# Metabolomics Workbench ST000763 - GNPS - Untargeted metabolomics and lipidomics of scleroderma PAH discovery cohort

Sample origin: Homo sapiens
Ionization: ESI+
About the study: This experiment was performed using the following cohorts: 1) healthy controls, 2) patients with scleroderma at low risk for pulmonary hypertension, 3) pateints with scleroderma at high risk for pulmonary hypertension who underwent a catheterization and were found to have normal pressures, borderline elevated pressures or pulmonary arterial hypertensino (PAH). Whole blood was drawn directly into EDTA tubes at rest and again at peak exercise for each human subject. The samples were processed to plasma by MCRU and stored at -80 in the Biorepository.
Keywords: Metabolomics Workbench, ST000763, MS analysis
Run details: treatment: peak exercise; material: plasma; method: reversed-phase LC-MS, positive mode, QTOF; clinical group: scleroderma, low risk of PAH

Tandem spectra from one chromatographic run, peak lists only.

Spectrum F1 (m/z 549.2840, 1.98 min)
119.086: 219; 120.089: 85; 133.066: 43; 264.132: 57; 377.093: 89; 397.202: 44; 398.204: 57; 412.184: 46; 433.154: 87; 489.220: 107; 490.244: 41; 532.280: 1000

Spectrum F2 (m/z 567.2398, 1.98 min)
59.064: 163; 259.024: 23; 509.369: 112; 567.247: 1000

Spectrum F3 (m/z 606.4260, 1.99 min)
100.112: 45; 104.109: 43; 118.122: 113; 184.075: 131; 473.257: 43; 489.230: 41; 507.251: 49; 532.344: 46; 548.296: 42; 548.322: 45; 548.370: 1000; 571.446: 59

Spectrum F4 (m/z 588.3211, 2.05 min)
100.113: 195; 377.091: 50; 433.153: 364; 532.258: 20; 588.321: 1000

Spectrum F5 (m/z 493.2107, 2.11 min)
215.145: 59; 223.049: 119; 271.208: 101; 279.116: 143; 321.029: 197; 335.178: 277; 377.091: 398; 433.153: 1000

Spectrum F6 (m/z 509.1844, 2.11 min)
57.071: 10; 104.110: 40; 141.072: 31; 147.015: 12; 147.116: 32; 159.086: 12; 205.039: 28; 223.047: 41; 251.054: 10; 271.202: 21; 279.107: 33; 321.026: 64; 323.033: 32; 324.045: 12; 335.178: 42; 379.098: 128; 380.099: 170; 435.157: 14; 436.164: 95; 453.121: 203; 492.225: 228; 509.186: 1000

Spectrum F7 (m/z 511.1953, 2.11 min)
184.076: 30; 455.136: 467; 511.200: 1000

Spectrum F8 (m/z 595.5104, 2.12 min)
69.070: 43; 100.111: 174; 171.096: 151; 181.130: 52; 184.074: 304; 265.216: 84; 279.229: 215; 316.199: 183; 391.352: 153; 403.370: 52; 419.403: 53; 475.304: 56; 496.328: 86; 496.350: 86; 498.093: 86; 535.186: 495; 535.298: 297; 535.334: 193; 541.472: 60; 559.482: 182; 560.459: 137; 560.496: 137; 577.484: 1000; 577.506: 108

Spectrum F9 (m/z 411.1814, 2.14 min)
111.044: 73; 133.069: 211; 308.155: 162; 310.167: 1000; 370.186: 89; 411.180: 917

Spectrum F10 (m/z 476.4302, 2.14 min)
100.113: 110; 295.194: 478; 296.197: 1000; 355.218: 156; 355.246: 45; 356.217: 328; 356.255: 58; 415.271: 66; 416.236: 44; 416.276: 98; 459.283: 54; 476.430: 468

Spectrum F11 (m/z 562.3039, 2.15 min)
74.099: 121; 86.100: 15; 97.110: 8; 100.114: 29; 263.135: 13; 433.149: 51; 441.204: 26; 502.219: 37; 503.263: 46; 562.310: 1000

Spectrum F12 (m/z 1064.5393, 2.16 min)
531.275: 267; 532.335: 48; 533.330: 41; 576.332: 1000; 1004.605: 125

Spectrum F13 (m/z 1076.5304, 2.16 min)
433.154: 45; 487.280: 69; 546.352: 1000; 588.321: 623

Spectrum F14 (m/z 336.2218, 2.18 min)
253.154: 46; 253.162: 76; 294.180: 49; 295.198: 1000

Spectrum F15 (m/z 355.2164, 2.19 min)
295.195: 1000; 355.218: 118

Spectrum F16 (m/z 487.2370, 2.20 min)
85.068: 23; 149.041: 20; 151.049: 95; 217.099: 66; 235.108: 328; 281.068: 278; 341.312: 15; 388.201: 32; 390.062: 16; 429.094: 84; 430.075: 85; 430.097: 59; 446.106: 103; 446.125: 86; 487.238: 1000

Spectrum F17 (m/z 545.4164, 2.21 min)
59.058: 8; 59.070: 22; 100.112: 18; 444.117: 34; 485.127: 82; 485.158: 47; 485.217: 8; 486.266: 137; 486.289: 16; 487.229: 16; 487.295: 16; 527.396: 8; 528.338: 33; 545.414: 1000

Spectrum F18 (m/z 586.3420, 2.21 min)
100.115: 66; 235.107: 282; 281.066: 195; 281.243: 158; 317.261: 138; 372.246: 64; 487.236: 1000; 551.454: 182; 568.415: 211; 569.441: 79; 569.467: 185; 586.344: 781

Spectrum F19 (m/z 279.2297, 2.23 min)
98.977: 1000; 149.023: 884; 158.996: 490; 159.032: 621; 173.053: 71; 183.035: 40; 201.046: 774; 205.089: 144; 219.022: 79; 219.056: 201; 219.092: 154

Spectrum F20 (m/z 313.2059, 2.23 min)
91.056: 848; 149.023: 1000; 205.080: 145; 205.090: 55; 239.068: 80; 295.194: 927; 313.203: 137

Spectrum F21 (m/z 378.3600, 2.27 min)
100.112: 190; 196.109: 49; 201.046: 104; 256.974: 77; 279.092: 1000; 295.177: 63; 378.365: 125

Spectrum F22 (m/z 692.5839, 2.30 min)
83.087: 7; 100.113: 130; 101.111: 10; 104.105: 6; 149.061: 9; 184.074: 78; 279.233: 23; 295.116: 15; 487.261: 22; 509.452: 8; 524.352: 6; 524.375: 6; 541.331: 8; 546.354: 61; 575.469: 10; 575.481: 15; 586.323: 21; 593.479: 43; 593.513: 8; 632.262: 9; 632.428: 24; 633.404: 10; 633.419: 24; 634.435: 12; 675.321: 9; 675.392: 6; 692.578: 1000

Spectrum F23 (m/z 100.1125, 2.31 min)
53.042: 40; 55.058: 1000; 83.088: 698; 100.114: 569

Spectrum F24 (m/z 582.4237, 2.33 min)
184.073: 117; 506.360: 74; 524.372: 1000; 582.425: 104

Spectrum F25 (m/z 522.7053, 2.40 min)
86.100: 327; 100.113: 1000; 125.000: 492; 184.066: 179; 184.077: 239; 405.347: 354; 423.356: 543; 435.168: 918; 460.212: 378; 468.396: 953

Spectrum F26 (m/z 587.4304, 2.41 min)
59.064: 103; 135.087: 9; 219.171: 35; 220.168: 26; 221.182: 20; 236.200: 16; 305.224: 14; 305.249: 78; 399.329: 40; 467.138: 23; 467.207: 42; 485.170: 23; 487.277: 23; 488.243: 23; 488.326: 17; 527.165: 54; 546.331: 18; 546.357: 18; 570.431: 13; 570.472: 63; 587.427: 1000

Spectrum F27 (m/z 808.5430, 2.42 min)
184.076: 153; 487.286: 122; 524.341: 39; 525.381: 65; 543.345: 92; 546.352: 829; 547.363: 347; 626.302: 56; 686.353: 147; 688.318: 103; 704.325: 105; 704.353: 90; 706.374: 45; 709.366: 205; 745.347: 46; 747.489: 123; 748.408: 195; 749.477: 62; 750.527: 51; 764.355: 47; 808.552: 1000

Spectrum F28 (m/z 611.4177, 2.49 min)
184.078: 14; 465.226: 33; 507.197: 101; 524.367: 83; 526.285: 47; 526.304: 67; 576.479: 41; 611.415: 1000

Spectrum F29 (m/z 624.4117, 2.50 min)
59.063: 152; 59.071: 37; 100.116: 21; 184.076: 63; 259.010: 41; 296.946: 22; 400.341: 25; 520.267: 73; 524.373: 39; 525.359: 107; 542.249: 30; 562.325: 10; 562.349: 10; 607.385: 21; 624.414: 1000

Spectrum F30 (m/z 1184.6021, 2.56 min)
397.202: 51; 531.274: 1000; 548.301: 111; 1184.595: 437

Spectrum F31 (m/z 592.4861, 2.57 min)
59.061: 48; 161.130: 70; 184.075: 65; 265.218: 50; 279.231: 113; 291.240: 94; 340.262: 64; 385.339: 41; 387.353: 41; 389.345: 61; 403.350: 225; 403.368: 42; 413.348: 42; 461.360: 67; 461.380: 118; 521.426: 79; 532.321: 64; 533.283: 132; 539.462: 128; 557.457: 1000; 557.499: 49; 575.464: 516

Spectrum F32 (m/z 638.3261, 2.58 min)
337.025: 68; 393.085: 57; 394.087: 52; 470.121: 48; 525.179: 86; 526.185: 276; 581.245: 159; 582.246: 1000; 621.310: 73

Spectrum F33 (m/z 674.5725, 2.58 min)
100.111: 187; 135.082: 12; 143.123: 28; 143.154: 16; 184.068: 38; 184.080: 38; 267.129: 16; 279.232: 28; 323.184: 42; 373.188: 19; 433.177: 41; 471.237: 29; 489.247: 22; 527.302: 15; 545.293: 23; 545.311: 31; 557.471: 31; 575.393: 103; 601.399: 16; 614.414: 8; 614.446: 82; 639.454: 130; 657.435: 51; 659.271: 17; 659.282: 43; 674.567: 1000

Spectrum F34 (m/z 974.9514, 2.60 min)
581.241: 141; 637.303: 1000; 638.317: 76; 639.306: 67; 640.318: 63; 654.326: 214; 659.285: 739; 974.959: 619

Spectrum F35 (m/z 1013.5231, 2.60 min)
581.246: 112; 637.306: 1000; 654.333: 189; 736.409: 983; 1013.521: 305

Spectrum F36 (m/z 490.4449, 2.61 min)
83.089: 25; 88.076: 26; 88.115: 26; 100.113: 485; 195.124: 29; 309.209: 149; 310.214: 361; 370.212: 54; 370.243: 149; 391.286: 70; 391.323: 84; 391.349: 42; 407.228: 28; 490.446: 1000

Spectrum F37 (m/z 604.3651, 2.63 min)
74.097: 1000; 119.089: 222; 353.323: 287; 399.320: 407; 440.149: 214; 521.271: 233; 531.265: 352; 531.292: 529

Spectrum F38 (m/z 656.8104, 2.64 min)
525.178: 47; 527.185: 77; 581.245: 164; 582.244: 73; 583.245: 282; 637.305: 449; 639.311: 1000; 640.316: 49; 654.337: 57; 656.810: 113

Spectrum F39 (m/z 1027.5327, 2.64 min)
659.287: 187; 682.367: 1000; 736.408: 829

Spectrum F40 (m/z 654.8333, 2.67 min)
393.088: 42; 525.179: 121; 581.241: 451; 582.245: 71; 637.304: 1000; 638.308: 199

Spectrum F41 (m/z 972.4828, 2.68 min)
335.129: 163; 335.173: 67; 336.136: 51; 554.257: 173; 581.241: 296; 637.306: 1000; 654.326: 259; 654.360: 71; 659.256: 47; 659.291: 315; 737.421: 100; 868.434: 109; 928.393: 112; 972.480: 546

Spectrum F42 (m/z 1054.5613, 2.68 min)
100.112: 55; 418.282: 136; 524.357: 101; 524.382: 152; 736.401: 1000; 736.436: 150; 992.351: 279; 993.447: 70; 1054.549: 581; 1054.576: 263

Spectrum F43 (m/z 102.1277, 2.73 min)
58.068: 74; 60.047: 675; 60.084: 142; 74.098: 59; 102.130: 1000

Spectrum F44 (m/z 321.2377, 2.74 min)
84.081: 39; 89.057: 54; 107.068: 59; 160.030: 72; 179.083: 76; 221.127: 21; 238.144: 44; 238.162: 131; 279.214: 119; 321.237: 1000

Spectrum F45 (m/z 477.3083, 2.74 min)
59.062: 189; 59.069: 26; 59.090: 35; 100.112: 23; 117.035: 74; 217.131: 312; 218.126: 156; 219.120: 34; 220.112: 17; 283.039: 39; 283.049: 168; 284.053: 422; 395.280: 91; 459.361: 98; 460.189: 270; 477.308: 1000

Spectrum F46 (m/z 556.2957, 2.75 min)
83.087: 27; 100.113: 283; 131.090: 15; 133.086: 14; 159.081: 78; 175.018: 17; 371.233: 21; 395.275: 15; 483.192: 23; 539.257: 294; 556.297: 1000

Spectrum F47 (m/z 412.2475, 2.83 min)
83.089: 86; 88.112: 49; 100.113: 1000; 412.245: 979

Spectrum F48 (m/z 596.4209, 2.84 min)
59.065: 79; 100.112: 172; 137.060: 178; 161.056: 48; 184.074: 102; 217.176: 41; 265.216: 61; 279.230: 68; 403.357: 577; 427.330: 78; 479.269: 82; 497.276: 105; 525.466: 143; 536.186: 87; 538.367: 65; 538.390: 131; 543.343: 66; 543.371: 255; 543.477: 284; 552.282: 66; 561.490: 1000; 578.479: 218; 579.482: 90

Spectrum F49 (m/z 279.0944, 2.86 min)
77.040: 52; 98.977: 599; 149.022: 227; 158.997: 396; 159.033: 332; 173.055: 47; 201.044: 414; 205.090: 46; 219.017: 61; 219.054: 125; 219.093: 38; 279.096: 1000

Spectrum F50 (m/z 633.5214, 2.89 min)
59.062: 193; 88.115: 106; 100.112: 226; 101.113: 209; 102.130: 136; 103.088: 29; 119.088: 75; 120.089: 81; 121.091: 42; 310.134: 42; 353.194: 79; 399.207: 29; 413.192: 53; 435.153: 28; 436.175: 87; 445.381: 129; 491.204: 54; 492.387: 30; 513.294: 31; 532.278: 65; 533.278: 319; 534.281: 660; 534.320: 55; 534.374: 39; 573.246: 32; 573.286: 32; 573.376: 81; 633.519: 1000

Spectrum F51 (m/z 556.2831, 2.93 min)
159.081: 171; 223.066: 43; 268.998: 55; 283.043: 43; 355.066: 63; 357.070: 159; 371.099: 87; 373.102: 196; 483.197: 109; 539.150: 47; 539.255: 1000; 556.282: 96
